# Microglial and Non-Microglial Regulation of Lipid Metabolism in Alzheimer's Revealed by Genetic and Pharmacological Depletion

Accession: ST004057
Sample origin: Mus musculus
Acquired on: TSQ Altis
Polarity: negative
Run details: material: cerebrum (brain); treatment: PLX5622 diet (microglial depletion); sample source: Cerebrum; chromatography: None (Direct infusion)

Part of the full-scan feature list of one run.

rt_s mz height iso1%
44 563.8 2.8e4 -
44 915.3 2.8e4 -
44 641.4 2.8e4 -
44 985.1 2.4e4 -
44 599.6 2.0e4 -
44 899.9 1.2e4 -
45 755.8 3.6e4 -
45 822.9 3.2e4 -
45 874.5 2.6e4 -
45 640.5 2.1e4 -
46 846.8 4.3e4 -
46 637.4 4.0e4 -
46 531.3 3.2e4 -
46 881.1 2.7e4 -
46 893.1 2.5e4 -
46 616.1 2.4e4 -
46 653.9 2.0e4 -
47 720.5 5.1e4 -
47 906.5 4.2e4 -
47 977.0 3.8e4 -
47 640.3 3.6e4 -
47 918.9 3.3e4 -
47 874.0 2.3e4 -
47 853.4 2.1e4 -
47 961.7 2.0e4 -
47 956.9 1.9e4 -
47 932.1 1.3e4 -
48 830.4 3.0e4 -
48 504.3 2.8e4 -
48 921.8 2.7e4 -
48 875.0 2.5e4 -
48 538.8 1.8e4 -
49 809.3 7.6e4 -
49 922.9 3.2e4 -
49 667.4 2.9e4 -
49 815.1 2.8e4 -
49 987.8 2.4e4 -
49 571.9 2.2e4 -
49 964.0 2.2e4 76
49 552.8 1.5e4 -
50 785.5 4.1e4 -
50 962.5 3.6e4 -
50 843.9 3.3e4 -
51 884.7 5.3e4 -
51 896.6 3.9e4 -
51 512.3 3.2e4 -
51 629.3 2.6e4 -
51 600.8 2.0e4 -
51 654.6 1.7e4 -
52 526.2 3.7e4 -
52 950.9 3.6e4 74
52 651.3 2.9e4 -
52 859.9 2.8e4 -
52 757.7 2.6e4 -
52 628.5 1.8e4 -
52 930.2 1.5e4 -
53 989.9 3.4e4 -
53 697.6 2.9e4 -
53 999.4 2.8e4 -
53 736.1 1.6e4 -
54 956.5 3.9e4 -
54 931.5 3.3e4 -
55 831.4 3.6e4 -
55 509.2 3.5e4 -
55 707.4 3.0e4 -
55 829.3 2.3e4 -
58 604.3 2.7e4 -
